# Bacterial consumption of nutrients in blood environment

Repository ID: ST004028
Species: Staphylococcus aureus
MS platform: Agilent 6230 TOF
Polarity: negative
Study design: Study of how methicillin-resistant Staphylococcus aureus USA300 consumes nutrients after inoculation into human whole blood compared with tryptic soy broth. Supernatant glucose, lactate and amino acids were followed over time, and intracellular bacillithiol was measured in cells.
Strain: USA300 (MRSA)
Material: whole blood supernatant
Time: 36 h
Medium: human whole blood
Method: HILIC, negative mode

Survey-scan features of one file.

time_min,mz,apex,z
3.08,293.986,8.0e3,-
3.08,353.209,6.8e3,-
3.10,469.142,1.9e4,-
3.10,158.986,1.7e4,-
3.10,502.151,1.1e4,-
3.10,177.037,8.2e3,-
3.10,823.551,6.8e3,-
3.10,239.054,6.3e3,-
3.12,105.959,1.5e4,-
3.12,222.957,1.2e4,-
3.12,146.975,8.8e3,-
3.12,173.997,7.7e3,-
3.12,139.010,6.8e3,-
3.12,250.056,6.6e3,-
3.13,160.968,2.0e4,-
3.13,107.991,1.8e4,-
3.13,213.924,1.2e4,-
3.13,141.922,1.0e4,-
3.13,203.964,8.6e3,-
3.13,213.954,7.1e3,-
3.13,998.643,6.4e3,-
3.15,161.001,9.9e3,-
3.15,240.938,8.3e3,-
3.15,1027.676,7.1e3,-
3.15,470.142,6.5e3,-
3.17,136.878,1.8e4,-
3.17,217.037,7.9e3,-
3.18,455.122,9.3e3,-
3.20,62.987,1.8e4,-
3.20,390.870,1.5e4,1
3.20,269.129,1.4e4,-
3.20,537.896,1.3e4,-
3.20,284.967,1.3e4,-
3.20,657.858,1.2e4,-
3.20,439.235,7.9e3,-
3.20,166.997,7.2e3,-
3.20,339.034,6.7e3,-
3.20,777.818,6.7e3,-
3.22,439.919,1.7e4,-
3.22,417.938,1.5e4,-
3.22,183.923,1.3e4,-
3.22,176.842,1.1e4,-
3.22,679.836,1.0e4,-
3.22,418.077,1.0e4,-
3.22,483.882,9.5e3,-
3.22,318.080,7.7e3,-
3.22,157.862,7.0e3,-
3.22,491.217,6.6e3,-
3.23,559.878,1.5e4,-
3.23,581.858,1.2e4,-
3.23,149.012,1.1e4,-
3.23,110.996,9.7e3,-
3.23,603.841,7.2e3,-
3.25,363.927,1.0e4,-
3.25,436.182,9.3e3,-
3.25,183.020,8.8e3,-
3.25,684.892,6.7e3,-
3.25,586.915,6.5e3,-
3.25,466.958,6.4e3,-
3.27,157.009,1.5e4,-
3.27,461.901,1.4e4,-
3.27,444.976,9.4e3,-
3.27,450.197,7.7e3,-
3.27,701.818,7.5e3,-
3.27,564.934,6.7e3,-
3.28,126.003,8.0e3,-
3.28,301.068,7.7e3,-
3.28,284.041,7.4e3,-
3.30,417.073,3.0e4,-
3.30,341.943,1.9e4,-
3.30,243.966,1.9e4,-
3.30,317.037,1.7e4,-
3.30,235.971,1.2e4,-
3.30,181.965,9.5e3,-
3.30,243.032,6.9e3,-
3.30,296.896,6.5e3,-
3.30,79.957,6.4e3,-
3.32,193.026,2.2e4,-
3.32,173.045,1.3e4,-
3.32,190.032,1.3e4,-
3.32,594.963,1.1e4,-
3.32,110.994,9.9e3,-
3.32,237.073,9.3e3,-
3.32,219.054,8.4e3,-
3.32,494.970,7.4e3,-
3.33,518.224,3.0e4,1
3.33,490.193,1.8e4,-
3.33,311.986,7.6e3,-
3.33,318.064,6.3e3,-
3.35,198.000,2.2e4,-
3.35,225.020,1.7e4,-
3.35,984.995,1.7e4,-
3.35,136.885,1.6e4,-
3.35,249.966,1.4e4,-
3.35,208.977,1.2e4,-
3.35,179.051,1.1e4,-
3.35,200.004,9.5e3,-
3.35,72.993,8.4e3,-
3.35,886.046,6.6e3,-
3.37,532.241,1.3e4,-
